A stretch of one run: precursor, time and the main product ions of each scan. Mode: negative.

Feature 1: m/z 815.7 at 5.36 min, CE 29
mzs <- c(537.4, 538.4, 555.4, 559.3, 560.4)
intensities <- c(84.6, 18.8, 2.3, 100.0, 24.4)

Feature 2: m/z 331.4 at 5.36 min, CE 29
mzs <- c(313.3, 314.3, 331.4)
intensities <- c(100.0, 23.9, 26.5)

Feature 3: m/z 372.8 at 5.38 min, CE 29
mzs <- c(283.2, 311.2, 328.4, 329.4, 331.4, 341.4, 354.4, 355.4, 356.3, 359.3)
intensities <- c(6.1, 71.5, 4.8, 4.9, 8.6, 100.0, 11.7, 14.2, 4.6, 28.3)

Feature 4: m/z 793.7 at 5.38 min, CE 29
mzs <- c(225.0, 537.3, 538.3, 539.4, 701.7)
intensities <- c(4.3, 100.0, 23.1, 2.2, 3.1)

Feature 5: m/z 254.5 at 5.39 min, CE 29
mzs <- c(233.3, 234.3, 235.5, 237.1, 254.4)
intensities <- c(3.9, 17.4, 4.2, 2.7, 100.0)

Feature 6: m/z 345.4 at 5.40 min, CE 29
mzs <- c(313.3, 314.2, 331.3, 332.3)
intensities <- c(100.0, 22.9, 28.4, 8.1)

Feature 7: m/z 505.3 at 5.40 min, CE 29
mzs <- c(152.8, 226.9, 277.1, 278.3, 413.2)
intensities <- c(6.1, 4.3, 100.0, 16.6, 5.3)

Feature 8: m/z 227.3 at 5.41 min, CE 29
mzs <- c(180.9, 208.0, 209.0, 210.2, 227.2)
intensities <- c(0.6, 1.2, 3.1, 0.9, 100.0)

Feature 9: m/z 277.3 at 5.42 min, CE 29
mzs <- c(179.1, 205.2, 233.1, 234.2, 257.1, 259.1, 260.2, 275.2)
intensities <- c(6.5, 2.5, 100.0, 22.2, 5.2, 29.3, 8.0, 37.1)

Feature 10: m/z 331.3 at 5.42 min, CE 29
mzs <- c(313.3, 314.3, 331.4)
intensities <- c(100.0, 23.6, 26.1)

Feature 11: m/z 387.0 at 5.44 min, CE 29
mzs <- c(283.5, 325.2, 342.3, 343.1, 369.4, 371.4, 372.4)
intensities <- c(2.4, 100.0, 2.4, 2.1, 2.1, 9.6, 5.0)

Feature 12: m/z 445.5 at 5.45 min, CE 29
mzs <- c(190.9, 277.3, 295.3, 313.3, 314.4, 331.3, 415.3, 416.4, 427.4, 428.5)
intensities <- c(11.9, 7.8, 5.3, 100.0, 20.8, 19.6, 38.2, 13.1, 15.1, 4.7)

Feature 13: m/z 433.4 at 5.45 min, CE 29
mzs <- c(152.9, 154.0, 171.0, 415.3)
intensities <- c(100.0, 2.9, 8.4, 2.2)

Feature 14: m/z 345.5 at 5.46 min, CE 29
mzs <- c(313.3, 314.3, 331.3, 332.4)
intensities <- c(100.0, 21.8, 29.2, 7.1)

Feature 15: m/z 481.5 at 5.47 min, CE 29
mzs <- c(152.9, 227.0, 245.0, 246.0, 253.2)
intensities <- c(13.6, 5.9, 100.0, 5.3, 14.8)

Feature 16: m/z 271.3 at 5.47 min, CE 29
mzs <- c(225.2, 226.2, 253.2)
intensities <- c(100.0, 12.8, 3.5)

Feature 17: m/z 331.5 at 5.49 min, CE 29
mzs <- c(313.3, 314.2, 331.3)
intensities <- c(100.0, 24.0, 24.7)

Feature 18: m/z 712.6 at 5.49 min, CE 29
mzs <- c(271.2, 532.5, 533.5, 550.5, 551.6)
intensities <- c(8.9, 100.0, 25.8, 48.8, 8.0)

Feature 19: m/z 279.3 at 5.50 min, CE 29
mzs <- c(243.3, 259.2, 261.2, 262.3)
intensities <- c(2.0, 3.9, 100.0, 15.9)

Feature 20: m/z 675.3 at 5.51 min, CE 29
mzs <- c(235.1, 277.3, 287.0, 305.2, 397.1, 415.2)
intensities <- c(6.3, 3.0, 4.1, 5.7, 100.0, 32.3)

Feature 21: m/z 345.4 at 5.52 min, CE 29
mzs <- c(313.4, 314.4, 331.3, 332.5)
intensities <- c(100.0, 19.7, 26.0, 8.1)

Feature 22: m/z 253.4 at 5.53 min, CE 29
mzs <- c(88.9, 161.0, 179.0, 207.2, 208.9, 210.0, 223.3, 227.6, 235.2, 253.2)
intensities <- c(33.4, 73.2, 32.3, 35.9, 92.6, 39.5, 31.0, 33.5, 100.0, 43.3)

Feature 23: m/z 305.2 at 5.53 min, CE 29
mzs <- c(287.2)
intensities <- c(100.0)

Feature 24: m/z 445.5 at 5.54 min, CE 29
mzs <- c(190.9, 295.2, 313.3, 314.3, 331.4, 332.4, 415.5, 416.4, 427.4, 428.4)
intensities <- c(12.5, 4.4, 100.0, 22.9, 16.9, 4.7, 37.7, 12.5, 15.4, 5.1)

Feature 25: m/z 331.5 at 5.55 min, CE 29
mzs <- c(313.2, 314.3, 331.2)
intensities <- c(100.0, 23.9, 24.3)

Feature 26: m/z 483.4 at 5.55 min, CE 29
mzs <- c(152.8, 227.0, 255.3, 256.2, 391.1)
intensities <- c(7.8, 6.4, 100.0, 14.1, 5.0)

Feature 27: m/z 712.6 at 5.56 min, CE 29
mzs <- c(271.2, 532.6, 533.6, 550.6, 551.6)
intensities <- c(9.5, 100.0, 20.2, 50.9, 9.1)

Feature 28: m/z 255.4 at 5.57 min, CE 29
mzs <- c(237.1, 238.3, 255.1)
intensities <- c(9.3, 1.2, 100.0)

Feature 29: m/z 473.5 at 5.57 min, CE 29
mzs <- c(205.1, 206.1, 267.2, 268.2, 443.4, 444.4, 457.3, 458.3, 459.3, 473.3)
intensities <- c(13.7, 2.7, 3.4, 0.8, 2.6, 1.3, 11.4, 16.5, 3.0, 100.0)

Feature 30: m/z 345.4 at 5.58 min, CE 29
mzs <- c(313.3, 314.3, 331.3, 332.4)
intensities <- c(100.0, 22.5, 27.3, 7.6)

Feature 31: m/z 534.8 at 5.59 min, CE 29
mzs <- c(235.1, 255.2, 275.1, 299.2, 359.3, 401.3, 403.3, 461.2, 473.5, 517.3)
intensities <- c(100.0, 43.8, 15.9, 96.2, 19.5, 10.6, 40.9, 10.4, 10.3, 10.4)

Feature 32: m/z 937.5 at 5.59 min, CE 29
mzs <- c(497.2, 540.2, 555.3, 628.3, 905.7, 907.6, 908.7)
intensities <- c(4.0, 2.9, 32.3, 4.0, 4.6, 100.0, 10.4)

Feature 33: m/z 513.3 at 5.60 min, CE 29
mzs <- c(253.0, 277.2)
intensities <- c(10.1, 100.0)

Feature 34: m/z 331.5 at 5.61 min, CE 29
mzs <- c(313.4, 314.3, 331.4)
intensities <- c(100.0, 21.7, 24.8)

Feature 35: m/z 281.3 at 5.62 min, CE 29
mzs <- c(110.6, 183.1, 191.0, 209.3, 237.2, 245.2, 253.1, 263.1, 264.2, 281.2)
intensities <- c(4.4, 3.2, 6.2, 3.6, 2.5, 2.5, 4.0, 100.0, 9.7, 83.2)

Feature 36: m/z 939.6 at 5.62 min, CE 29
mzs <- c(497.3, 555.4, 556.4, 628.4, 629.4, 906.5, 907.7, 908.7, 909.6)
intensities <- c(4.2, 15.2, 12.3, 3.2, 2.0, 3.3, 100.0, 68.6, 36.4)

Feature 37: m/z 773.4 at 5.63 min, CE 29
mzs <- c(277.1, 513.2, 641.7)
intensities <- c(100.0, 9.7, 6.8)

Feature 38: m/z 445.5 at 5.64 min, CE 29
mzs <- c(190.9, 295.3, 313.3, 314.3, 331.4, 332.5, 415.5, 416.4, 427.4, 428.3)
intensities <- c(12.1, 5.2, 100.0, 21.2, 19.0, 3.6, 37.8, 12.8, 14.2, 6.4)

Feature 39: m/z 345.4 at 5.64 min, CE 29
mzs <- c(313.3, 314.3, 331.2, 332.3)
intensities <- c(100.0, 23.6, 27.3, 7.6)

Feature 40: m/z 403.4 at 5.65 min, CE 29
mzs <- c(148.8, 313.4, 314.3, 331.3, 332.4, 385.3, 387.3, 388.3)
intensities <- c(11.0, 77.5, 16.1, 14.6, 3.9, 2.0, 100.0, 31.8)

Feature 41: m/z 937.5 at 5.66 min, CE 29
mzs <- c(497.3, 540.3, 555.3, 628.3, 905.5, 907.7, 908.7)
intensities <- c(3.3, 3.5, 33.7, 3.8, 5.1, 100.0, 17.7)

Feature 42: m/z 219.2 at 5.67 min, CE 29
mzs <- c(132.8, 133.9, 134.9, 147.0, 148.0, 149.0, 162.0, 176.1, 190.1, 219.1)
intensities <- c(33.2, 17.1, 4.6, 8.7, 16.4, 2.9, 11.3, 6.9, 4.7, 100.0)

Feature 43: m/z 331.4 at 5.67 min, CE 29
mzs <- c(313.3, 314.3, 331.2)
intensities <- c(100.0, 22.0, 24.1)

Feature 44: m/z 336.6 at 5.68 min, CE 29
mzs <- c(178.9, 263.2, 291.2, 304.2, 315.4, 317.3, 318.4, 319.2, 320.3, 333.8)
intensities <- c(13.8, 15.1, 49.1, 13.0, 84.7, 100.0, 23.8, 89.0, 34.0, 15.4)

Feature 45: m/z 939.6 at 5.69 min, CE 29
mzs <- c(497.3, 555.2, 556.3, 628.3, 629.3, 907.7, 908.7, 909.6)
intensities <- c(3.6, 12.4, 12.9, 3.7, 2.1, 100.0, 68.8, 36.0)

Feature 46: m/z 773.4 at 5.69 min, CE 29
mzs <- c(277.3, 513.2)
intensities <- c(100.0, 10.9)

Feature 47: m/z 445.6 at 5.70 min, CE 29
mzs <- c(190.9, 295.3, 313.3, 314.3, 331.3, 332.3, 415.3, 416.4, 427.5, 428.5)
intensities <- c(13.0, 4.2, 100.0, 20.0, 17.9, 4.1, 37.7, 12.1, 14.6, 5.6)

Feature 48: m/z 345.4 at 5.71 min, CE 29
mzs <- c(313.3, 314.2, 331.3, 332.2)
intensities <- c(100.0, 24.2, 28.0, 7.6)

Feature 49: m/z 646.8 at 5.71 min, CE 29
mzs <- c(263.1, 364.5, 365.5, 390.5, 391.4, 614.7, 616.7, 617.7, 627.7, 628.7)
intensities <- c(22.7, 36.3, 61.6, 100.0, 25.5, 26.2, 83.2, 33.1, 100.0, 53.2)

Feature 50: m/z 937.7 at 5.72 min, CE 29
mzs <- c(497.3, 540.4, 555.3, 628.4, 905.6, 907.5, 908.6)
intensities <- c(4.3, 3.2, 40.6, 4.3, 5.3, 100.0, 51.3)

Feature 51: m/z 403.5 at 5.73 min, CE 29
mzs <- c(148.8, 313.4, 314.3, 331.4, 332.4, 385.3, 387.2, 388.3)
intensities <- c(10.9, 77.9, 17.1, 15.9, 3.6, 2.2, 100.0, 29.2)

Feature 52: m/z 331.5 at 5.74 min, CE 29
mzs <- c(313.2, 314.2, 331.4)
intensities <- c(100.0, 23.4, 25.2)

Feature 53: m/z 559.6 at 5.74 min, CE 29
mzs <- c(427.4, 428.5)
intensities <- c(100.0, 32.2)

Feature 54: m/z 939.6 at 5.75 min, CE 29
mzs <- c(497.2, 555.4, 556.3, 628.3, 629.3, 907.0, 907.7, 908.6, 909.6)
intensities <- c(5.0, 17.6, 15.2, 3.0, 2.6, 9.6, 100.0, 73.0, 39.1)

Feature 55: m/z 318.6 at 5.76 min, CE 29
mzs <- c(212.9, 232.0, 243.1, 285.2, 297.7, 298.4, 299.5, 318.4)
intensities <- c(2.7, 1.9, 8.6, 8.0, 24.6, 94.6, 23.5, 100.0)

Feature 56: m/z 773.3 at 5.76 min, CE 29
mzs <- c(277.2, 513.3, 641.6)
intensities <- c(100.0, 8.7, 5.7)

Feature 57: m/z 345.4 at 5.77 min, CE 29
mzs <- c(313.3, 314.2, 331.3, 332.2)
intensities <- c(100.0, 23.8, 26.6, 7.5)

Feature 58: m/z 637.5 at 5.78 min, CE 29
mzs <- c(316.5, 317.5, 318.5, 319.6, 353.5, 379.4, 505.4, 506.5, 605.7)
intensities <- c(5.5, 100.0, 93.9, 2.4, 2.3, 2.5, 16.7, 3.1, 5.2)

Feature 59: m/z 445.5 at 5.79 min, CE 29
mzs <- c(190.9, 295.4, 313.4, 314.4, 331.3, 332.3, 415.4, 416.5, 427.4, 428.5)
intensities <- c(11.7, 5.7, 100.0, 20.4, 18.6, 4.3, 38.8, 12.1, 13.6, 5.1)

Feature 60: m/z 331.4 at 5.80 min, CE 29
mzs <- c(313.2, 314.2, 331.3)
intensities <- c(100.0, 24.1, 24.5)

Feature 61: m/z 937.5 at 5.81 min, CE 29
mzs <- c(379.2, 497.2, 540.3, 555.2, 628.4, 657.3, 659.3, 905.6, 907.7, 908.7)
intensities <- c(3.4, 3.5, 3.5, 36.5, 3.9, 3.1, 2.9, 5.6, 100.0, 14.6)

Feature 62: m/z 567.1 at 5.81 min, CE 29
mzs <- c(283.3, 477.4, 549.7)
intensities <- c(100.0, 4.7, 2.4)

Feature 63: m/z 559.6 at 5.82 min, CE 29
mzs <- c(427.4, 428.4)
intensities <- c(100.0, 35.8)

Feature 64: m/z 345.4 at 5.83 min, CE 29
mzs <- c(313.2, 314.2, 331.2, 332.2)
intensities <- c(100.0, 23.5, 27.3, 7.0)

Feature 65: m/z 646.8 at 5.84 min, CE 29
mzs <- c(263.3, 364.4, 365.4, 390.4, 391.4, 614.7, 616.8, 617.8, 627.6, 628.6)
intensities <- c(23.1, 34.0, 59.4, 100.0, 25.2, 36.0, 91.1, 34.9, 62.3, 39.2)

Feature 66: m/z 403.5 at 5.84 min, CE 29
mzs <- c(148.8, 313.4, 314.4, 331.3, 332.4, 385.3, 386.7, 387.3, 388.3)
intensities <- c(11.9, 84.4, 16.0, 16.5, 4.4, 2.4, 2.9, 100.0, 32.4)

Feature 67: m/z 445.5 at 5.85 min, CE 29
mzs <- c(190.9, 295.3, 313.3, 314.2, 331.4, 332.3, 415.5, 416.4, 427.4, 428.4)
intensities <- c(11.6, 5.0, 100.0, 20.3, 19.4, 4.5, 42.3, 12.8, 15.3, 5.3)

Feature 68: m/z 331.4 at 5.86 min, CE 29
mzs <- c(313.3, 314.3, 331.2)
intensities <- c(100.0, 23.7, 24.3)

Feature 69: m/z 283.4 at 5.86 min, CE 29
mzs <- c(195.0, 220.9, 223.2, 239.0, 262.9, 264.2, 265.2, 266.1, 267.8, 283.2)
intensities <- c(2.3, 2.6, 2.3, 13.6, 3.1, 7.6, 76.1, 15.1, 2.6, 100.0)

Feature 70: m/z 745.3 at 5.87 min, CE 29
mzs <- c(249.3, 255.2, 277.2, 279.2, 415.3, 485.2, 507.4, 513.1, 655.7, 743.7)
intensities <- c(40.2, 10.1, 100.0, 8.8, 4.1, 6.1, 2.7, 8.3, 3.6, 11.3)

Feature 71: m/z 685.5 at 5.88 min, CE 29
mzs <- c(255.2, 279.3, 280.3, 405.3, 423.2, 447.3)
intensities <- c(34.7, 100.0, 4.9, 2.2, 17.4, 3.1)

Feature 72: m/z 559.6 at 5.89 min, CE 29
mzs <- c(427.4, 428.4, 559.5)
intensities <- c(100.0, 32.7, 2.3)

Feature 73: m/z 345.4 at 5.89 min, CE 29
mzs <- c(313.3, 314.3, 331.3, 332.3)
intensities <- c(100.0, 23.7, 27.9, 6.9)

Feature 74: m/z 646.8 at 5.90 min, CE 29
mzs <- c(263.2, 364.4, 365.4, 390.4, 391.5, 614.7, 616.8, 617.8, 627.6, 628.6)
intensities <- c(24.2, 37.1, 65.2, 100.0, 25.7, 32.0, 91.5, 32.3, 78.7, 45.2)

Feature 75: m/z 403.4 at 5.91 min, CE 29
mzs <- c(148.9, 313.3, 314.3, 331.2, 332.2, 385.4, 387.4, 388.4)
intensities <- c(10.5, 79.9, 16.1, 15.1, 3.7, 2.6, 100.0, 25.2)

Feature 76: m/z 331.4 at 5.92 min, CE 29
mzs <- c(313.2, 314.2, 331.2)
intensities <- c(100.0, 23.0, 25.0)

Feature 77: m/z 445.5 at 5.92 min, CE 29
mzs <- c(191.0, 295.1, 313.3, 314.2, 331.4, 332.4, 415.4, 416.5, 427.4, 428.4)
intensities <- c(11.6, 5.3, 100.0, 20.5, 17.4, 4.4, 39.8, 14.0, 14.8, 4.9)

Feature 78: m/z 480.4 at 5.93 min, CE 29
mzs <- c(409.3, 410.3, 421.5, 424.2, 425.3, 437.4)
intensities <- c(100.0, 13.2, 2.5, 67.6, 16.2, 3.1)

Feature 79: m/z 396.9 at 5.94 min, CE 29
mzs <- c(255.2, 335.5, 351.4, 352.3, 353.3, 366.2, 367.2, 368.4, 369.4, 378.8)
intensities <- c(4.1, 5.8, 25.6, 11.0, 4.5, 100.0, 40.4, 8.1, 3.3, 4.7)

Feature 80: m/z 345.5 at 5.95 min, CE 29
mzs <- c(313.3, 314.3, 331.3, 332.2)
intensities <- c(100.0, 23.4, 26.7, 7.6)

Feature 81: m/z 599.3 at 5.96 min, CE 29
mzs <- c(523.6, 541.4, 563.4, 581.5)
intensities <- c(4.8, 100.0, 2.2, 72.8)

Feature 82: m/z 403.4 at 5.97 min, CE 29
mzs <- c(148.9, 313.3, 314.3, 331.3, 332.4, 387.3, 388.3)
intensities <- c(11.1, 80.1, 16.9, 15.7, 4.5, 100.0, 30.5)

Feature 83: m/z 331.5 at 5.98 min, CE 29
mzs <- c(313.3, 314.2, 331.3)
intensities <- c(100.0, 22.8, 26.1)

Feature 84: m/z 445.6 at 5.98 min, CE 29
mzs <- c(191.0, 295.4, 313.3, 314.3, 331.3, 332.3, 415.4, 416.4, 427.5, 428.4)
intensities <- c(12.5, 4.9, 100.0, 20.9, 18.6, 5.1, 38.9, 13.4, 14.0, 5.3)

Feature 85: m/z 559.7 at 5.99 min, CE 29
mzs <- c(427.5, 428.5)
intensities <- c(100.0, 29.8)

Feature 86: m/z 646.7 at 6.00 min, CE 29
mzs <- c(263.2, 364.4, 365.4, 390.5, 391.5, 614.8, 616.7, 617.8, 627.7, 628.7)
intensities <- c(25.3, 34.9, 61.1, 96.4, 26.5, 33.4, 81.6, 33.8, 100.0, 53.9)

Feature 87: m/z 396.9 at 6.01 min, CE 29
mzs <- c(255.2, 335.3, 351.3, 352.3, 364.3, 366.4, 367.4, 368.6, 379.1, 397.0)
intensities <- c(45.1, 15.2, 100.0, 51.8, 19.4, 56.2, 41.4, 20.8, 32.7, 14.9)

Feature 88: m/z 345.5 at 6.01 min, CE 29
mzs <- c(313.4, 314.3, 331.3, 332.2)
intensities <- c(100.0, 20.1, 27.3, 7.3)

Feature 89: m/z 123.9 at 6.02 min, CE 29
mzs <- c(61.8, 79.7, 90.8, 96.8, 104.8, 106.0, 108.9, 120.9, 123.8)
intensities <- c(31.2, 37.4, 27.6, 9.5, 6.1, 1.2, 1.1, 1.3, 100.0)

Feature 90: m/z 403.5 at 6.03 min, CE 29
mzs <- c(148.9, 313.3, 314.3, 331.3, 332.4, 385.3, 387.3, 388.4)
intensities <- c(11.5, 82.3, 16.9, 16.1, 3.6, 2.2, 100.0, 34.2)

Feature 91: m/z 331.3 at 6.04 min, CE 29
mzs <- c(313.2, 314.2, 331.3)
intensities <- c(100.0, 22.3, 25.3)

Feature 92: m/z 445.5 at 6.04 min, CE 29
mzs <- c(191.1, 295.3, 313.3, 314.3, 331.3, 332.5, 415.4, 416.4, 427.4, 428.3)
intensities <- c(13.3, 5.1, 100.0, 21.2, 19.8, 5.0, 40.6, 14.0, 15.9, 5.3)

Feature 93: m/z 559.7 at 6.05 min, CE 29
mzs <- c(427.5, 428.5)
intensities <- c(100.0, 30.9)

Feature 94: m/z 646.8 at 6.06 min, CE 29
mzs <- c(263.3, 364.4, 365.4, 390.5, 391.4, 614.8, 616.8, 617.8, 627.7, 628.7)
intensities <- c(19.9, 35.0, 57.0, 100.0, 26.1, 32.5, 81.6, 36.0, 82.5, 47.7)

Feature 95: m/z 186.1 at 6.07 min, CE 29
mzs <- c(91.8, 123.8, 125.0, 134.7, 146.8, 147.9, 148.9, 165.9, 166.8, 168.0)
intensities <- c(27.2, 45.9, 39.5, 18.3, 45.2, 39.3, 19.8, 37.3, 100.0, 51.3)

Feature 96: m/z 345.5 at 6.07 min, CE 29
mzs <- c(313.3, 314.2, 331.3, 332.4)
intensities <- c(100.0, 22.4, 26.3, 8.2)

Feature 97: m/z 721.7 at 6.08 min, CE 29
mzs <- c(255.2, 256.2, 391.3, 392.3, 465.3, 466.3, 483.4, 484.4, 629.7, 630.7)
intensities <- c(100.0, 13.3, 23.1, 3.7, 16.5, 3.5, 14.3, 2.6, 3.4, 5.7)

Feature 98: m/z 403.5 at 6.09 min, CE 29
mzs <- c(148.8, 313.4, 314.3, 331.4, 332.4, 385.3, 387.3, 388.3)
intensities <- c(11.3, 81.2, 14.9, 16.4, 4.2, 2.1, 100.0, 31.1)

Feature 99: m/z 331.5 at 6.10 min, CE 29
mzs <- c(313.2, 314.2, 331.2)
intensities <- c(100.0, 23.0, 26.7)

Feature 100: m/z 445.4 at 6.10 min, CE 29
mzs <- c(191.0, 295.3, 313.3, 314.4, 331.4, 332.4, 415.4, 416.4, 427.3, 428.5)
intensities <- c(12.5, 5.2, 100.0, 21.7, 20.3, 4.0, 38.9, 11.8, 14.8, 5.1)

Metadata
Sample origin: Nicotiana tabacum
Preparation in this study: Lyophilized leaf (6 mg) extracted in methanol with recovery standards on a MicroLab STAR system; split for LC and GC. LC-MS on Thermo LTQ in positive and negative ion modes.
Sample: material: leaf; method: LC-MS negative ion mode, Thermo LTQ; strain: White Burley
Data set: M-CMV infected Nicotiana tabacum
